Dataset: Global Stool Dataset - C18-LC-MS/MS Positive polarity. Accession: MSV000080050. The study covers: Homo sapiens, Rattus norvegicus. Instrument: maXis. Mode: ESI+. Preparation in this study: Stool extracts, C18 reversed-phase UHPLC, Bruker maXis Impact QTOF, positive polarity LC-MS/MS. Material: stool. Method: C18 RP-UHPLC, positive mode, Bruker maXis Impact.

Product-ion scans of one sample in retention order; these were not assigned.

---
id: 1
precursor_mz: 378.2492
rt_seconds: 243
mz: [120.084, 185.168, 213.105, 233.173, 139.042, 345.154, 181.054, 180.108, 227.128, 166.089, 346.162, 265.159, 178.088, 287.148, 172.121, 236.112, 270.086, 219.155, 299.161, 188.098, 214.110, 206.125]
intensity: [100.0, 46.2, 32.7, 28.3, 23.3, 23.2, 22.1, 20.7, 20.4, 19.4, 18.3, 17.8, 16.4, 15.9, 14.9, 14.8, 14.6, 13.3, 11.8, 11.6, 11.4, 10.7]

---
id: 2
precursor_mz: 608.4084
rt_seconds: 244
mz: [133.090, 177.117, 591.378, 221.145, 134.093, 592.383, 175.101, 265.172, 608.407, 309.198, 131.075, 178.121, 315.164, 593.382, 219.131, 547.349, 327.212, 222.146, 371.238, 283.184, 117.095, 223.159]
intensity: [100.0, 54.3, 16.3, 15.2, 8.6, 7.0, 6.8, 6.2, 5.9, 5.7, 5.5, 5.1, 3.8, 2.8, 2.6, 2.6, 2.4, 2.2, 2.1, 2.1, 2.0, 1.8]

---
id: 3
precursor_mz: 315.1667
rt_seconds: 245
mz: [315.167, 233.078, 189.049, 207.060, 277.104, 293.152, 145.022, 161.070, 251.086, 174.078, 163.033, 196.092, 271.138, 152.063, 183.082, 218.104, 100.995, 139.055, 227.109, 240.118, 249.126, 181.044]
intensity: [100.0, 81.9, 68.0, 54.5, 51.6, 48.8, 47.5, 46.7, 44.1, 40.5, 30.4, 26.8, 25.6, 21.2, 20.3, 19.1, 18.7, 17.0, 13.6, 13.2, 12.2, 11.7]

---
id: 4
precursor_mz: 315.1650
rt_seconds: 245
mz: [315.166, 233.076, 145.021, 207.059, 189.047, 277.102, 163.033, 251.087, 293.152, 161.069, 271.140, 174.077, 183.082, 196.091, 139.055, 218.105, 197.064, 154.051, 278.106, 100.994, 205.099, 249.123]
intensity: [100.0, 99.1, 86.5, 80.6, 69.0, 60.6, 60.1, 52.3, 45.7, 38.9, 33.9, 32.6, 32.0, 27.5, 26.9, 25.5, 23.0, 20.5, 19.9, 19.3, 18.4, 15.9]

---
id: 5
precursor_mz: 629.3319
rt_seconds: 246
mz: [629.334, 627.338, 245.121, 270.190, 171.117, 136.074, 180.103, 271.190, 572.261, 165.064, 456.181, 178.092, 525.258, 242.198, 336.102, 358.201, 229.129, 284.102, 569.332, 612.230, 215.139, 626.306]
intensity: [100.0, 28.3, 15.7, 13.9, 11.2, 4.4, 4.2, 4.1, 4.0, 3.9, 3.9, 3.9, 3.7, 3.7, 3.7, 3.6, 3.5, 3.5, 3.5, 3.5, 3.4, 3.4]

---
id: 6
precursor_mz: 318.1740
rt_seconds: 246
mz: [246.144, 145.021, 138.093, 301.167, 120.083, 159.097, 256.104, 144.082, 132.084, 211.077, 281.110, 136.083, 257.171, 228.142, 277.104, 251.086, 134.092, 189.051, 231.111, 130.069, 227.112, 187.100]
intensity: [100.0, 56.4, 48.1, 46.4, 42.1, 41.7, 41.4, 39.8, 38.8, 37.4, 35.5, 35.2, 35.0, 33.8, 33.3, 33.1, 32.4, 31.9, 31.7, 31.2, 31.2, 30.0]

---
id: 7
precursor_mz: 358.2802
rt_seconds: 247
mz: [199.186, 245.190, 132.103, 120.084, 253.055, 126.094, 166.091, 180.107, 131.089, 121.089, 163.084, 246.197, 179.100, 200.189, 108.085, 227.182, 214.063, 176.081, 310.154, 137.066, 159.082, 222.087]
intensity: [100.0, 60.9, 25.4, 18.7, 18.5, 17.4, 15.7, 15.2, 15.0, 14.1, 13.9, 13.6, 13.0, 12.9, 12.8, 12.1, 11.3, 10.9, 10.7, 10.5, 10.5, 10.5]

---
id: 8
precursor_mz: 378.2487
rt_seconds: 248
mz: [120.084, 219.153, 279.178, 121.087, 263.147, 103.058, 220.154, 164.073, 176.109, 180.107, 132.106, 165.062, 166.093, 215.142, 221.138, 217.145, 280.184, 186.091, 188.077, 183.156, 137.063, 201.125]
intensity: [100.0, 17.8, 11.8, 10.0, 6.0, 4.5, 4.1, 3.9, 3.8, 3.8, 3.3, 2.9, 2.8, 2.6, 2.5, 2.4, 2.3, 2.2, 2.2, 2.1, 2.1, 2.0]

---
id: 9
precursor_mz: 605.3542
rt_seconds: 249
mz: [133.090, 177.116, 103.042, 591.374, 175.101, 221.142, 131.074, 168.106, 120.084, 136.079, 335.175, 229.159, 147.070, 197.137, 603.265, 264.118, 104.047, 297.120, 309.197, 331.164, 293.093, 173.092]
intensity: [100.0, 50.1, 48.9, 32.5, 25.6, 18.1, 17.6, 15.1, 13.3, 13.3, 12.3, 11.8, 11.6, 11.4, 11.2, 10.7, 10.5, 10.1, 9.7, 9.3, 9.2, 9.1]

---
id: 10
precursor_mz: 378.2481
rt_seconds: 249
mz: [120.084, 219.152, 279.174, 121.086, 233.168, 103.059, 188.077, 132.107, 183.152, 180.108, 263.147, 160.085, 166.089, 229.159, 185.166, 217.138, 146.063, 152.074, 164.072, 259.148, 361.150, 280.177]
intensity: [100.0, 11.8, 11.5, 11.0, 9.2, 9.1, 8.2, 7.8, 5.8, 5.7, 5.1, 5.1, 5.0, 4.5, 4.2, 3.9, 3.9, 3.8, 3.8, 3.7, 3.6, 3.5]

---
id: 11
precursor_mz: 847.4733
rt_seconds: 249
mz: [847.475, 245.141, 136.080, 180.108, 475.178, 547.252, 199.104, 167.099, 134.092, 177.119, 170.087, 258.116, 288.149, 161.066, 578.199, 464.273, 293.167, 304.101, 327.169, 353.130, 228.135, 356.168]
intensity: [100.0, 3.3, 2.5, 2.4, 2.3, 2.2, 2.1, 2.1, 2.1, 2.1, 2.1, 2.1, 2.1, 2.0, 2.0, 2.0, 2.0, 2.0, 1.9, 1.9, 1.9, 1.9]

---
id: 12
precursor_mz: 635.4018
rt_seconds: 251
mz: [133.089, 177.116, 175.101, 221.142, 134.093, 178.120, 131.074, 265.171, 117.094, 635.407, 315.137, 89.063, 179.128, 136.079, 219.129, 159.104, 180.109, 157.089, 239.155, 337.181, 115.077, 245.122]
intensity: [100.0, 69.7, 11.6, 9.9, 9.8, 8.6, 6.2, 4.9, 3.5, 3.5, 2.9, 2.8, 2.5, 2.3, 2.1, 2.1, 2.0, 1.9, 1.8, 1.8, 1.7, 1.7]

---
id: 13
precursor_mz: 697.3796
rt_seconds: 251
mz: [697.384, 133.089, 177.115, 221.142, 178.117, 229.128, 229.155, 175.105, 357.150, 431.158, 164.073, 337.174, 402.205, 417.137, 694.293, 120.084, 221.090, 226.142, 472.241, 196.091, 130.091, 131.071]
intensity: [100.0, 75.1, 33.4, 13.4, 10.4, 10.2, 9.9, 9.8, 9.6, 9.4, 9.3, 9.0, 8.6, 8.3, 7.9, 7.8, 7.8, 7.8, 7.7, 7.6, 7.6, 7.6]

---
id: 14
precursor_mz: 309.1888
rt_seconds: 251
mz: [136.079, 164.074, 138.095, 166.091, 126.094, 309.191, 261.116, 137.083, 124.077, 96.048, 127.101, 225.077, 165.077, 257.136, 146.062, 240.118, 152.073, 180.106, 139.098, 140.114, 145.063, 168.106]
intensity: [100.0, 92.8, 56.9, 42.7, 24.4, 21.8, 17.4, 16.0, 14.2, 14.0, 13.7, 13.5, 13.5, 13.2, 12.2, 11.2, 10.8, 10.3, 10.2, 10.2, 10.2, 10.0]

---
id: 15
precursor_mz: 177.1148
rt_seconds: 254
mz: [130.068, 131.071, 103.057, 109.041, 129.054, 104.056, 120.086, 131.102, 132.069, 134.098, 150.066, 50.064, 133.992, 70.001, 102.048, 117.062, 101.046, 136.071, 107.064, 157.071, 170.088, 159.083]
intensity: [100.0, 13.6, 12.2, 4.9, 4.5, 4.1, 3.6, 3.6, 3.4, 3.2, 3.1, 3.1, 3.1, 2.8, 2.8, 2.7, 2.6, 2.5, 2.5, 2.5, 2.5, 2.4]

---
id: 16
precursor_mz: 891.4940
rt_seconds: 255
mz: [891.493, 182.083, 133.089, 457.279, 177.109, 180.107, 287.143, 213.087, 164.074, 431.155, 246.129, 222.082, 434.219, 328.195, 196.106, 478.202, 490.206, 210.112, 270.086, 244.089, 888.246, 239.171]
intensity: [100.0, 3.3, 2.8, 2.3, 2.3, 2.2, 2.2, 2.0, 2.0, 1.9, 1.9, 1.8, 1.8, 1.7, 1.6, 1.6, 1.6, 1.6, 1.6, 1.5, 1.5, 1.5]

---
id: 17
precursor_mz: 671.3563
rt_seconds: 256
mz: [671.360, 613.355, 182.084, 347.162, 614.354, 164.072, 197.134, 180.104, 668.316, 336.153, 136.077, 245.118, 159.094, 331.160, 298.130, 293.181, 326.147, 669.320, 293.122, 169.068, 129.104, 181.103]
intensity: [100.0, 8.1, 5.4, 3.4, 2.2, 2.1, 1.8, 1.7, 1.6, 1.5, 1.4, 1.4, 1.3, 1.2, 1.2, 1.2, 1.2, 1.2, 1.2, 1.2, 1.1, 1.1]

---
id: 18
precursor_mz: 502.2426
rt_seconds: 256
mz: [347.167, 229.158, 348.170, 329.157, 309.150, 182.084, 126.096, 180.101, 256.079, 315.137, 163.090, 167.080, 136.079, 196.108, 159.092, 377.179, 178.086, 159.064, 164.074, 500.223, 274.096, 485.219]
intensity: [100.0, 16.7, 12.6, 7.5, 6.6, 3.3, 2.8, 2.7, 2.7, 2.6, 2.5, 2.5, 2.3, 2.2, 2.1, 2.1, 2.1, 2.1, 2.0, 2.0, 1.9, 1.9]

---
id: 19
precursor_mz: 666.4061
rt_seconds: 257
mz: [133.088, 103.042, 180.103, 164.075, 229.156, 664.303, 129.104, 347.155, 131.075, 664.222, 345.147, 110.073, 159.091, 147.069, 175.097, 257.141, 346.168, 177.117, 142.093, 120.083, 321.185, 244.138]
intensity: [100.0, 80.6, 65.2, 52.0, 49.4, 38.7, 37.9, 37.0, 35.6, 34.4, 33.8, 33.0, 33.0, 32.4, 32.4, 31.6, 30.2, 29.8, 29.4, 28.5, 28.5, 27.9]

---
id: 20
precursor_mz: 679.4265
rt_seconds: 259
mz: [133.089, 177.116, 343.173, 134.091, 221.141, 131.073, 344.177, 175.100, 178.117, 180.102, 511.245, 309.196, 510.233, 117.094, 265.171, 301.121, 89.062, 679.423, 219.126, 223.161, 135.099, 172.073]
intensity: [100.0, 46.3, 32.8, 11.0, 9.8, 9.5, 8.9, 5.3, 5.1, 4.8, 4.4, 3.9, 3.6, 3.3, 3.0, 3.0, 2.9, 2.9, 2.7, 2.7, 2.7, 2.5]

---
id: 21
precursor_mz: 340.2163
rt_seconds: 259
mz: [133.089, 102.069, 164.074, 198.115, 180.108, 177.117, 223.077, 136.076, 264.102, 225.103, 124.083, 210.099, 196.102, 103.043, 155.098, 284.072, 134.093, 182.116, 228.106, 126.096, 178.095, 122.068]
intensity: [100.0, 36.3, 25.9, 19.6, 19.1, 15.6, 15.2, 15.1, 13.0, 12.5, 11.9, 11.7, 11.6, 11.3, 11.1, 11.1, 10.9, 10.9, 10.4, 10.2, 10.1, 9.9]

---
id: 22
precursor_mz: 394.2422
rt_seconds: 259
mz: [351.178, 190.090, 234.117, 118.068, 164.073, 144.083, 210.116, 352.181, 235.116, 168.105, 150.094, 130.068, 162.094, 166.090, 117.072, 146.099, 131.076, 240.126, 180.104, 222.116, 191.091, 275.180]
intensity: [100.0, 68.8, 14.7, 14.3, 13.8, 7.2, 5.2, 5.1, 5.1, 4.9, 4.6, 4.5, 4.5, 4.1, 4.0, 3.8, 3.6, 2.4, 2.2, 2.1, 2.0, 2.0]

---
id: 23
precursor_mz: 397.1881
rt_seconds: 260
mz: [190.092, 351.182, 352.184, 118.069, 164.075, 191.094, 144.084, 397.186, 117.073, 131.076, 146.100, 130.068, 162.095, 353.185, 235.114, 132.083, 119.072, 91.057, 165.078, 247.114, 351.794, 172.079]
intensity: [100.0, 96.6, 29.2, 23.8, 19.7, 10.8, 8.7, 8.6, 7.6, 6.3, 6.3, 5.5, 4.2, 3.6, 2.8, 2.1, 2.0, 2.0, 1.9, 1.5, 1.4, 1.3]

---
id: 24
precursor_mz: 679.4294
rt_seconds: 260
mz: [343.173, 133.088, 177.115, 103.040, 511.237, 344.180, 397.182, 510.237, 180.107, 134.094, 120.083, 221.139, 677.343, 129.108, 351.179, 345.176, 147.072, 117.092, 175.101, 274.116, 244.101, 103.058]
intensity: [100.0, 81.7, 42.4, 21.2, 17.6, 17.2, 14.3, 13.8, 12.4, 10.7, 8.4, 8.3, 8.2, 8.2, 7.9, 7.6, 7.1, 6.5, 6.1, 6.0, 5.8, 5.7]

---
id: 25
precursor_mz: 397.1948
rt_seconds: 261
mz: [190.094, 351.185, 352.184, 164.075, 118.070, 191.095, 144.085, 117.073, 146.100, 131.076, 130.069, 162.096, 353.186, 235.113, 91.057, 119.072, 132.083, 165.078, 351.798, 247.114, 172.080, 172.116]
intensity: [100.0, 97.9, 65.2, 48.2, 39.5, 23.2, 20.2, 17.5, 14.0, 12.9, 11.5, 9.2, 6.7, 6.2, 5.6, 4.8, 4.7, 4.4, 4.1, 4.0, 2.5, 2.4]

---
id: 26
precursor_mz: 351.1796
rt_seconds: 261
mz: [196.101, 190.090, 130.068, 197.104, 136.079, 164.075, 144.084, 129.102, 351.177, 175.125, 247.123, 120.081, 131.076, 191.094, 172.039, 180.103, 269.088, 166.090, 107.076, 123.051, 176.080, 178.087]
intensity: [100.0, 16.4, 13.8, 12.7, 12.5, 11.1, 8.4, 6.5, 6.5, 6.1, 6.0, 6.0, 5.9, 5.8, 5.8, 5.7, 5.6, 5.5, 5.5, 5.4, 5.4, 5.4]

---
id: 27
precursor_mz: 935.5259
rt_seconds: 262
mz: [935.530, 397.186, 351.180, 398.187, 133.087, 933.357, 689.236, 331.102, 201.127, 243.149, 263.141, 116.072, 219.131, 282.197, 245.082, 257.131, 361.189, 305.194, 341.191, 536.237, 323.140, 538.223]
intensity: [100.0, 36.3, 10.6, 6.8, 5.7, 2.8, 2.6, 2.5, 2.5, 2.5, 2.5, 2.5, 2.5, 2.4, 2.4, 2.3, 2.3, 2.3, 2.3, 2.3, 2.3, 2.2]

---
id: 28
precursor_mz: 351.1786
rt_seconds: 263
mz: [196.100, 180.106, 130.069, 136.078, 138.094, 194.116, 306.197, 211.081, 110.071, 144.083, 190.088, 149.101, 159.088, 193.101, 118.064, 191.098, 167.126, 265.111, 161.100, 223.080, 121.084, 108.082]
intensity: [100.0, 56.4, 28.0, 24.6, 22.6, 21.9, 19.3, 19.0, 18.6, 18.5, 17.4, 16.3, 15.8, 15.3, 15.0, 14.7, 13.5, 13.3, 13.2, 13.0, 12.8, 12.6]

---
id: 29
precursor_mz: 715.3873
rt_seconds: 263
mz: [715.389, 397.186, 351.179, 180.107, 398.181, 657.393, 305.186, 713.296, 352.183, 216.101, 166.092, 207.129, 525.181, 658.387, 227.180, 195.121, 138.061, 326.185, 143.117, 136.077, 393.174, 397.243]
intensity: [100.0, 24.9, 11.8, 10.7, 6.0, 5.0, 4.6, 3.9, 3.4, 3.3, 3.2, 3.1, 3.1, 3.1, 3.0, 3.0, 3.0, 3.0, 2.9, 2.8, 2.7, 2.7]

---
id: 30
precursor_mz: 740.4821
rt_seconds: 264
mz: [133.089, 177.116, 723.452, 740.479, 221.143, 724.454, 175.100, 134.092, 265.172, 131.073, 353.225, 178.119, 309.197, 219.127, 441.278, 222.147, 725.461, 397.187, 180.104, 679.426, 117.093, 159.105]
intensity: [100.0, 74.6, 21.1, 19.8, 15.8, 10.4, 10.2, 9.6, 8.9, 8.5, 6.6, 6.2, 5.1, 3.8, 3.1, 2.9, 2.6, 2.4, 2.1, 2.1, 2.1, 2.0]

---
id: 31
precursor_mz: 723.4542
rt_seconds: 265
mz: [133.089, 177.116, 178.120, 175.100, 351.175, 265.171, 221.143, 131.072, 117.095, 397.178, 134.091, 180.108, 219.127, 305.188, 159.106, 353.222, 222.149, 286.122, 258.145, 89.062, 529.323, 334.178]
intensity: [100.0, 63.2, 14.4, 14.1, 11.5, 11.3, 10.4, 9.3, 9.2, 9.2, 9.1, 8.3, 7.8, 5.7, 5.4, 4.9, 4.8, 4.7, 4.6, 4.5, 4.5, 4.4]

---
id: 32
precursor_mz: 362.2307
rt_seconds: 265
mz: [133.089, 102.071, 124.080, 177.116, 134.103, 184.048, 180.107, 231.125, 192.100, 208.100, 283.192, 162.060, 300.133, 203.091, 244.106, 188.127, 178.091, 207.085, 256.129, 292.086, 192.073, 256.155]
intensity: [100.0, 56.5, 55.7, 54.1, 33.5, 27.1, 25.6, 25.3, 22.9, 20.4, 20.0, 19.2, 19.0, 18.8, 18.8, 18.7, 18.5, 18.5, 18.4, 18.4, 18.2, 17.4]

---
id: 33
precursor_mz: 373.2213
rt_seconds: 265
mz: [133.088, 177.115, 120.083, 144.079, 221.145, 263.103, 140.076, 371.160, 102.071, 245.087, 191.075, 149.062, 161.066, 164.074, 134.096, 201.127, 105.074, 124.082, 287.145, 167.100, 358.249, 199.097]
intensity: [100.0, 63.8, 28.2, 24.2, 19.4, 16.3, 15.7, 15.6, 15.3, 15.1, 14.9, 14.3, 14.0, 14.0, 13.9, 13.9, 13.5, 13.3, 13.1, 12.8, 12.8, 12.6]

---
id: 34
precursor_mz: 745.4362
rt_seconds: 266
mz: [745.437, 180.105, 133.087, 351.177, 177.115, 134.093, 317.161, 397.186, 743.320]
intensity: [100.0, 1.6, 1.1, 0.9, 0.7, 0.6, 0.6, 0.6, 0.5]

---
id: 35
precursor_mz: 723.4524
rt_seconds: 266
mz: [133.089, 397.186, 177.115, 103.041, 175.099, 351.176, 180.107, 398.186, 127.088, 305.198, 263.148, 190.096, 332.130, 431.148, 420.182, 370.149, 235.117, 286.134, 241.076, 291.178, 327.091, 355.216]
intensity: [100.0, 64.0, 59.4, 38.1, 25.7, 24.9, 23.7, 20.5, 18.6, 17.5, 17.3, 16.6, 16.6, 16.3, 16.1, 14.9, 14.8, 14.7, 14.6, 14.6, 14.6, 14.6]

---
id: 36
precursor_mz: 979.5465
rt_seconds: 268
mz: [979.549, 163.044, 133.092, 513.147, 214.089, 305.194, 386.213, 391.151, 475.257, 293.194, 116.074, 490.214, 418.126, 181.053, 328.196, 558.126, 147.117, 156.077, 491.233, 948.262, 332.180, 530.298]
intensity: [100.0, 7.8, 7.7, 5.9, 5.8, 5.6, 5.6, 5.6, 5.5, 5.3, 5.3, 5.3, 5.2, 5.0, 4.9, 4.7, 4.6, 4.6, 4.6, 4.6, 4.6, 4.6]

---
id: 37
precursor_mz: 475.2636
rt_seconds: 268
mz: [475.265, 180.105, 350.175, 290.157, 125.073, 181.109, 171.080, 415.244, 153.067, 349.160, 166.089, 183.078, 184.075, 164.074, 213.166, 194.119, 332.169, 331.146, 168.102, 351.183, 177.112, 120.083]
intensity: [100.0, 78.8, 30.0, 18.4, 17.2, 16.6, 11.3, 11.0, 10.9, 10.4, 9.3, 8.9, 8.7, 8.2, 7.9, 7.0, 7.0, 6.8, 6.5, 6.2, 6.2, 6.2]

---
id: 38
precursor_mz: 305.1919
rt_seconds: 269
mz: [180.105, 174.061, 138.095, 181.109, 245.170, 120.083, 124.079, 162.095, 166.090, 121.091, 167.094, 108.083, 228.145, 200.146, 94.063, 150.092, 136.077, 122.100, 257.120, 175.062, 243.113, 128.054]
intensity: [100.0, 23.8, 14.8, 14.2, 13.8, 12.4, 11.9, 10.2, 9.0, 8.9, 8.5, 5.4, 5.4, 5.1, 4.9, 4.8, 4.5, 4.5, 4.5, 4.3, 4.0, 4.0]

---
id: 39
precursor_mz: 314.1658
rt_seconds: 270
mz: [126.093, 236.131, 194.121, 196.137, 277.093, 208.133, 148.074, 138.058, 250.150, 211.079, 253.094, 178.086, 242.019, 101.026, 139.051, 162.065, 224.134, 248.083, 299.139, 142.089, 257.085, 192.112]
intensity: [100.0, 55.9, 37.1, 36.9, 29.6, 25.6, 22.0, 20.8, 18.8, 18.3, 15.9, 15.7, 15.3, 14.5, 14.2, 14.2, 14.2, 13.2, 13.2, 13.1, 13.1, 12.9]

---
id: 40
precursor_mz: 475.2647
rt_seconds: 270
mz: [475.269, 180.104, 349.156, 126.094, 120.083, 181.109, 350.179, 164.075, 188.076, 166.095, 293.154, 171.080, 328.124, 136.078, 472.251, 125.075, 211.148, 218.084, 202.130, 263.148, 270.131, 201.124]
intensity: [100.0, 74.7, 30.7, 26.9, 26.0, 24.8, 24.4, 23.7, 22.0, 21.6, 20.7, 20.3, 19.4, 19.3, 18.2, 17.9, 17.2, 17.2, 16.8, 16.7, 16.7, 16.6]

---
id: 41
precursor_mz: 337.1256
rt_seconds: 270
mz: [164.073, 136.078, 182.084, 165.077, 337.124, 291.119, 180.105, 137.080, 126.092, 293.131, 122.061, 124.079, 150.059, 138.095, 210.115, 156.103, 205.092, 286.028, 148.075, 108.083, 120.083, 93.061]
intensity: [100.0, 47.9, 24.2, 6.1, 5.8, 5.0, 5.0, 4.5, 4.1, 3.8, 2.8, 2.8, 2.6, 2.3, 2.2, 2.1, 2.0, 2.0, 2.0, 1.9, 1.8, 1.8]

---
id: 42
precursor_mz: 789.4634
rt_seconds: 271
mz: [789.466, 133.088, 180.109, 177.117, 786.452, 305.195, 182.086, 221.146, 164.074, 130.087]
intensity: [100.0, 1.8, 1.0, 0.9, 0.9, 0.9, 0.8, 0.7, 0.5, 0.5]

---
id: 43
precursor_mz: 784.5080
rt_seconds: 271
mz: [133.089, 177.116, 784.507, 767.480, 221.142, 768.488, 175.100, 134.092, 182.086, 180.106, 178.118, 131.073, 265.168, 117.094, 309.195, 164.073, 156.080, 305.192, 89.060, 397.262, 446.229, 314.186]
intensity: [100.0, 51.1, 30.0, 21.9, 16.1, 12.7, 12.5, 12.1, 10.5, 9.7, 8.8, 6.5, 6.2, 5.5, 5.4, 5.2, 5.0, 4.9, 4.5, 4.4, 4.1, 3.9]

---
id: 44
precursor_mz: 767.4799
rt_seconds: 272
mz: [133.088, 177.116, 180.105, 182.084, 194.123, 305.193, 183.146, 175.114, 136.079, 348.128, 151.045, 126.096, 159.102, 323.692, 464.224, 764.360, 326.178, 324.253, 131.087, 558.329, 181.104, 426.205]
intensity: [100.0, 71.2, 60.4, 35.2, 33.9, 30.2, 30.0, 28.0, 27.5, 26.4, 26.2, 25.5, 25.3, 24.4, 24.4, 24.4, 24.2, 23.8, 23.4, 22.9, 22.3, 22.2]

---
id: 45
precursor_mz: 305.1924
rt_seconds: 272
mz: [180.106, 138.095, 108.083, 166.090, 181.109, 124.079, 120.084, 245.169, 162.095, 121.091, 167.096, 246.172, 168.103, 122.098, 95.086, 139.095, 305.193, 109.086, 232.142, 148.080, 110.099, 217.173]
intensity: [100.0, 21.2, 17.1, 16.5, 15.9, 15.4, 14.6, 14.5, 12.3, 12.2, 5.1, 4.9, 4.2, 4.0, 3.4, 3.3, 2.8, 2.8, 2.7, 2.7, 2.7, 2.6]

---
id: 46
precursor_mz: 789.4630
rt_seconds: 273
mz: [789.461, 305.193, 180.105, 182.083, 306.195, 181.106, 344.180, 102.056, 253.090, 126.094, 538.231, 120.084, 335.138, 249.176, 213.146, 454.241, 133.085, 436.216, 137.063, 177.115, 586.330, 310.140]
intensity: [100.0, 7.5, 4.4, 3.6, 3.3, 3.3, 2.9, 2.7, 2.5, 2.5, 2.5, 2.5, 2.5, 2.4, 2.3, 2.3, 2.3, 2.3, 2.2, 2.2, 2.2, 2.1]

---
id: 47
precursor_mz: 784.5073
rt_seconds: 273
mz: [133.089, 177.115, 180.107, 305.191, 265.172, 784.498, 181.054, 164.074, 168.103, 182.084, 141.065, 229.162, 175.098, 213.131, 479.194, 449.256, 346.146, 219.123, 305.106, 543.240, 485.170, 156.074]
intensity: [100.0, 68.2, 56.3, 45.1, 28.9, 28.9, 28.3, 27.4, 24.9, 21.4, 21.1, 20.4, 20.1, 18.8, 17.8, 16.4, 16.1, 16.0, 15.5, 15.5, 15.3, 14.8]

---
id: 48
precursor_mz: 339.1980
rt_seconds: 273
mz: [164.074, 136.078, 182.085, 165.077, 126.094, 137.081, 122.064, 183.090, 166.078, 291.122]
intensity: [100.0, 45.8, 19.5, 7.3, 4.3, 4.2, 2.1, 1.9, 1.2, 1.0]

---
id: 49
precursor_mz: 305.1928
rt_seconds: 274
mz: [180.106, 108.083, 138.094, 166.089, 124.079, 245.169, 181.109, 121.091, 120.083, 162.095, 167.095, 95.089, 110.099, 168.103, 246.173, 139.098, 217.173, 231.131, 182.115, 200.145, 201.156, 134.099]
intensity: [100.0, 21.1, 20.6, 18.2, 16.4, 16.3, 14.3, 13.8, 11.3, 10.1, 4.7, 4.5, 3.5, 3.4, 2.7, 2.4, 2.2, 2.1, 2.0, 2.0, 2.0, 2.0]

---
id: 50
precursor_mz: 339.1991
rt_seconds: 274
mz: [164.074, 136.078, 182.085, 165.077, 137.081, 126.095, 166.079, 337.123, 168.112, 194.033, 124.078, 106.065, 181.109, 180.104]
intensity: [100.0, 45.3, 17.2, 10.8, 3.4, 3.1, 1.3, 1.3, 1.2, 1.2, 1.2, 1.0, 1.0, 1.0]

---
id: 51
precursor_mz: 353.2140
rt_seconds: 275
mz: [170.120, 196.100, 138.095, 180.105, 117.068, 140.109, 140.141, 120.082, 293.106, 136.080, 110.065, 210.113, 166.083, 351.233, 192.062, 157.103, 195.061, 195.119, 311.146, 168.105, 286.197, 119.088]
intensity: [100.0, 59.3, 53.8, 48.9, 42.5, 41.3, 36.7, 33.8, 33.1, 32.9, 30.2, 30.0, 29.6, 29.6, 28.4, 28.2, 26.9, 26.7, 26.2, 25.8, 25.8, 25.6]

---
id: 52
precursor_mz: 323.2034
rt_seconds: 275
mz: [180.106, 108.083, 168.105, 245.170, 166.089, 138.093, 181.108, 124.079, 120.082, 182.122, 150.095, 156.104, 162.096, 109.086, 121.092, 169.108, 95.086, 122.098, 196.098, 232.137, 167.095, 107.079]
intensity: [100.0, 55.1, 28.3, 18.6, 18.3, 16.0, 11.9, 10.4, 9.4, 9.2, 8.1, 7.7, 7.2, 7.2, 6.8, 6.3, 5.9, 5.7, 5.6, 5.6, 4.2, 4.0]

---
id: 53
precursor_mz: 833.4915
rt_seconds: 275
mz: [833.494, 180.106, 133.089, 177.117, 305.189, 830.452, 134.096, 829.462, 221.145, 262.114, 229.156, 148.113, 286.126, 812.496, 830.503, 239.102, 631.230, 175.039, 829.531, 354.151, 293.197, 526.214]
intensity: [100.0, 3.5, 1.6, 1.6, 1.4, 1.2, 1.0, 1.0, 0.9, 0.8, 0.8, 0.8, 0.7, 0.7, 0.7, 0.6, 0.6, 0.6, 0.6, 0.6, 0.6, 0.6]

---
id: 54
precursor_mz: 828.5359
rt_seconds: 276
mz: [133.089, 177.116, 828.533, 175.096, 131.072, 811.505, 221.144, 180.106, 265.173, 305.194, 178.117, 812.506, 812.523, 134.090, 245.166, 309.197, 813.518, 507.177, 187.105, 441.275, 353.232, 207.115]
intensity: [100.0, 77.2, 36.4, 22.4, 20.6, 19.4, 19.0, 18.0, 16.6, 15.9, 11.0, 9.9, 9.8, 8.5, 8.0, 7.5, 7.1, 6.9, 6.4, 6.4, 6.3, 6.0]

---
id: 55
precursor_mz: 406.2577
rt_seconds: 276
mz: [133.088, 102.070, 180.104, 177.118, 168.104, 404.178, 229.100, 189.055, 260.113, 124.086, 258.124, 184.124, 108.084, 229.089, 254.130, 212.106, 164.072, 252.065, 357.180, 274.119, 314.151, 224.132]
intensity: [100.0, 92.9, 69.1, 56.2, 44.3, 38.5, 37.2, 35.9, 35.6, 35.4, 32.6, 31.3, 31.1, 30.4, 30.4, 30.2, 29.4, 28.7, 28.5, 27.9, 27.6, 26.6]

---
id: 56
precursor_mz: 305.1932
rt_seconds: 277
mz: [180.106, 138.094, 245.170, 108.083, 124.078, 166.090, 120.083, 181.108, 162.094, 121.091, 167.096, 246.173, 168.104, 95.088, 110.099, 122.098, 217.174, 139.097, 134.098, 148.079, 107.074, 231.129]
intensity: [100.0, 21.6, 19.3, 18.2, 18.0, 17.6, 13.6, 13.5, 11.1, 10.7, 4.9, 4.5, 3.5, 3.5, 3.5, 2.9, 2.6, 2.4, 2.2, 2.1, 2.1, 2.0]

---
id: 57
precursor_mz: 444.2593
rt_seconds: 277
mz: [301.161, 444.258, 152.073, 302.163, 317.155, 150.058, 168.105, 229.138, 166.090, 283.150, 154.089, 227.121, 241.140, 134.062, 228.129, 426.247, 319.170, 180.105, 299.145, 318.159, 303.166, 284.136]
intensity: [100.0, 20.8, 18.5, 16.9, 14.1, 11.5, 10.2, 8.9, 8.8, 8.3, 7.0, 6.6, 6.2, 6.0, 5.7, 5.6, 5.5, 4.7, 4.5, 4.3, 4.3, 4.1]

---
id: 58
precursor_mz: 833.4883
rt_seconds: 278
mz: [833.487, 180.104, 305.194, 301.173, 303.178, 166.090, 275.187, 444.259, 605.287, 831.316, 512.227, 306.197, 829.510, 215.151, 235.110, 283.155, 240.133, 318.161, 315.122, 541.176, 221.136, 245.159]
intensity: [100.0, 19.5, 12.9, 7.6, 7.1, 6.7, 6.5, 6.3, 6.1, 5.8, 5.7, 5.5, 5.0, 4.6, 4.4, 4.3, 4.3, 4.3, 4.2, 4.1, 4.0, 4.0]

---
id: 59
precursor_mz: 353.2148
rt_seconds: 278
mz: [196.101, 136.078, 197.107, 180.104, 126.094, 122.063, 191.073, 178.090, 164.075, 137.085, 181.085, 133.096, 351.234, 314.147, 187.094, 208.098, 155.069, 131.082, 170.120, 123.050, 137.064, 238.102]
intensity: [100.0, 18.2, 10.6, 7.6, 6.3, 5.9, 5.5, 5.4, 5.4, 5.2, 5.1, 5.0, 4.8, 4.7, 4.7, 4.6, 4.5, 4.5, 4.5, 4.4, 4.4, 4.1]

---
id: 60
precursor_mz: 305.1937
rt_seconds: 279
mz: [180.106, 138.094, 245.170, 124.079, 108.083, 120.083, 166.090, 181.108, 121.091, 162.095, 167.096, 95.088, 231.130, 168.105, 246.173, 217.174, 122.098, 110.099, 139.097, 148.080, 200.147, 182.114]
intensity: [100.0, 19.7, 18.6, 17.9, 16.6, 15.5, 15.0, 10.9, 10.3, 10.0, 5.5, 4.1, 2.7, 2.7, 2.6, 2.6, 2.5, 2.5, 2.4, 2.2, 2.1, 1.9]
